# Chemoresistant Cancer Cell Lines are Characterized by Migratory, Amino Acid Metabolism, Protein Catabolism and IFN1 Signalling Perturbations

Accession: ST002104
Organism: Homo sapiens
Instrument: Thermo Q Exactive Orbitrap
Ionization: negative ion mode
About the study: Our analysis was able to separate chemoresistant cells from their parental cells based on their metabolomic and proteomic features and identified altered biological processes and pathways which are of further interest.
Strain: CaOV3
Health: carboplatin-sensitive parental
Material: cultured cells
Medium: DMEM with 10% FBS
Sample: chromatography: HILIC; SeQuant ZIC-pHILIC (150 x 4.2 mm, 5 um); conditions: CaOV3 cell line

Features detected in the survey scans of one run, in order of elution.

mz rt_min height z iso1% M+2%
197.004 13.54 5.5e5 - - -
113.024 13.56 4.1e6 - - -
201.038 13.56 4.0e6 1 7 -
366.108 13.56 2.6e6 - - -
112.985 13.56 2.3e6 - - -
389.087 13.56 1.9e6 1 20 -
180.059 13.56 1.6e6 - - -
119.035 13.56 1.5e6 - - -
381.101 13.56 1.2e6 1 21 -
232.928 13.56 1.1e6 - - -
193.009 13.56 8.3e5 - - -
217.029 13.56 8.1e5 - - -
245.028 13.57 3.9e6 - - -
143.035 13.57 3.0e6 1 11 -
359.119 13.57 1.8e6 - - -
137.034 13.57 1.6e6 - - -
236.999 13.57 7.9e5 - - -
117.019 13.57 7.2e5 - - -
154.996 13.57 6.4e5 - - -
101.024 13.59 2.1e6 - - -
285.020 13.59 1.9e6 - - -
149.045 13.59 1.5e6 - - -
263.038 13.59 1.4e6 - - -
258.981 13.59 1.3e6 - - -
157.011 13.59 8.1e5 - - -
306.076 13.59 6.1e5 - - -
183.027 13.59 5.9e5 - - -
161.045 13.60 4.9e6 - - -
269.087 13.60 1.6e6 - - -
474.966 13.60 1.3e6 - - -
390.984 13.60 1.3e6 - - -
496.948 13.60 1.3e6 - - -
352.945 13.60 8.4e5 - - -
482.148 13.62 1.4e6 - - -
364.945 13.62 1.2e6 - - -
111.006 13.62 1.1e6 - - -
152.978 13.62 1.0e6 - - -
412.966 13.62 9.2e5 - - -
312.953 13.62 8.3e5 - - -
320.955 13.62 6.7e5 - - -
294.057 13.62 5.7e5 - - -
492.032 13.63 9.9e5 - - -
154.020 13.63 7.8e5 - - -
307.002 13.63 7.4e5 - - -
298.973 13.63 6.9e5 - - -
580.930 13.63 6.4e5 - - -
219.048 13.63 5.3e5 - - -
139.001 13.65 2.1e6 - - -
430.031 13.65 1.9e6 - - -
460.167 13.65 1.6e6 - - -
87.008 13.65 1.3e6 - - -
130.051 13.65 1.1e6 - - -
205.009 13.65 8.2e5 - - -
504.130 13.65 7.7e5 - - -
280.962 13.65 7.3e5 - - -
116.934 13.65 7.1e5 - - -
135.021 13.65 6.8e5 - - -
312.069 13.65 5.7e5 - - -
364.060 13.67 2.6e6 1 12 -
160.061 13.67 2.5e6 1 10 -
290.088 13.67 1.7e6 - - -
244.965 13.67 7.1e5 - - -
342.078 13.67 5.8e5 - - -
253.055 13.67 5.7e5 - - -
236.114 13.67 5.5e5 - - -
218.049 13.67 5.5e5 - - -
211.001 13.67 5.4e5 - - -
272.075 13.68 2.3e6 - - -
264.046 13.68 2.2e6 - - -
324.067 13.68 2.1e6 - - -
386.067 13.68 1.7e6 - - -
408.049 13.68 1.6e6 - - -
514.013 13.68 1.1e6 - - -
159.066 13.68 9.5e5 - - -
430.156 13.68 8.7e5 - - -
342.963 13.68 7.8e5 - - -
452.013 13.68 6.1e5 - - -
236.077 13.68 5.4e5 - - -
334.050 13.68 5.4e5 - - -
182.043 13.70 6.7e5 - - -
140.071 13.70 5.8e5 - - -
356.057 13.70 5.8e5 - - -
379.085 13.71 4.0e6 2 38 -
252.388 13.71 2.0e6 - - -
378.039 13.71 6.4e5 - - -
759.178 13.73 2.4e6 1 43 24
167.021 13.73 1.7e6 - - -
781.160 13.73 1.3e6 - - -
532.125 13.73 6.2e5 - - -
176.071 13.74 9.8e5 - - -
803.142 13.74 5.9e5 - - -
346.055 13.76 1.2e6 - - -
510.143 13.76 9.8e5 - - -
285.799 13.76 7.1e5 - - -
252.722 13.76 6.9e5 - - -
559.188 13.76 5.3e5 - - -
331.084 13.77 1.7e6 - - -
436.158 13.77 8.4e5 - - -
392.055 13.79 9.1e5 - - -
380.085 13.79 8.7e5 - - -
626.105 13.79 6.6e5 - - -
541.056 13.79 5.5e5 - - -
537.206 13.79 5.4e5 - - -
374.044 13.80 1.3e6 - - -
210.038 13.80 1.0e6 - - -
87.009 13.82 2.4e6 - - -
314.023 13.82 2.0e6 1 14 -
107.934 13.82 1.2e6 - - -
542.122 13.82 7.1e5 - - -
458.141 13.82 7.1e5 - - -
242.079 13.82 6.1e5 - - -
671.165 13.82 6.1e5 - - -
520.140 13.82 5.7e5 - - -
724.075 13.83 3.6e6 - - -
540.051 13.83 2.6e6 - - -
219.004 13.83 2.5e6 - - -
352.062 13.83 2.4e6 1 13 -
232.020 13.83 2.0e6 - - -
292.041 13.83 2.0e6 - - -
562.034 13.83 1.7e6 1 20 -
458.026 13.83 1.4e6 - - -
681.161 13.83 1.3e6 - - -
436.044 13.83 1.2e6 - - -
398.005 13.83 1.1e6 - - -
121.041 13.83 1.0e6 - - -
706.065 13.83 8.9e5 - - -
292.103 13.83 7.6e5 - - -
575.198 13.83 7.3e5 1 32 -
105.936 13.85 2.5e6 - - -
276.970 13.85 2.2e6 - - -
565.200 13.85 1.8e6 1 28 -
746.056 13.85 1.6e6 - - -
226.048 13.85 1.4e6 - - -
258.959 13.85 9.8e5 - - -
520.027 13.85 7.8e5 - - -
240.986 13.85 7.8e5 - - -
765.145 13.85 7.2e5 - - -
414.062 13.85 6.9e5 - - -
406.048 13.85 6.5e5 - - -
659.180 13.85 6.0e5 - - -
703.144 13.85 6.0e5 - - -
919.203 13.85 5.3e5 - - -
197.022 13.86 3.9e6 1 9 -
214.970 13.86 3.0e6 - - -
207.004 13.86 2.0e6 - - -
592.024 13.86 1.8e6 - - -
587.183 13.86 1.5e6 1 23 -
573.987 13.86 1.5e6 - - -
320.934 13.86 1.4e6 - - -
597.180 13.86 1.1e6 - - -
697.988 13.86 1.0e6 - - -
542.008 13.86 7.5e5 - - -
254.002 13.86 7.2e5 - - -
609.165 13.86 6.1e5 - - -
513.197 13.86 5.9e5 - - -
508.041 13.88 4.0e6 1 19 -
362.059 13.88 3.4e6 - - -
614.006 13.88 1.7e6 - - -
346.127 13.88 1.7e6 - - -
486.060 13.88 1.4e6 - - -
232.980 13.88 1.3e6 - - -
298.952 13.88 1.0e6 - - -
808.058 13.88 1.0e6 - - -
725.077 13.88 9.1e5 - - -
302.101 13.88 8.3e5 - - -
198.865 13.88 6.5e5 - - -
490.005 13.88 6.4e5 - - -
220.082 13.88 5.7e5 - - -
563.990 13.88 5.7e5 - - -
425.507 13.88 5.6e5 - - -
892.039 13.88 5.6e5 - - -
530.024 13.89 4.6e6 1 14 -
254.988 13.89 2.4e6 - - -
685.085 13.89 1.5e6 - - -
657.970 13.89 1.2e6 - - -
317.109 13.89 1.0e6 - - -
719.970 13.89 9.6e5 - - -
230.019 13.89 8.7e5 - - -
763.934 13.89 7.0e5 - - -
280.978 13.89 6.9e5 - - -
236.978 13.89 6.8e5 - - -
468.024 13.91 1.9e6 - - -
478.489 13.91 1.5e6 - - -
467.498 13.91 9.8e5 - - -
254.962 13.91 9.4e5 - - -
384.067 13.91 8.2e5 - - -
830.040 13.91 8.1e5 - - -
152.996 13.91 6.9e5 - - -
438.174 13.91 6.0e5 - - -
781.971 13.91 5.5e5 - - -
552.006 13.92 3.3e6 1 16 -
369.121 13.92 1.9e6 - - -
635.988 13.92 1.8e6 - - -
741.953 13.92 8.3e5 - - -
531.471 13.92 6.2e5 - - -
371.136 13.94 1.8e6 1 19 -
386.905 13.94 7.9e5 - - -
520.480 13.94 6.8e5 - - -
280.942 13.94 6.2e5 - - -
426.898 13.94 5.6e5 - - -
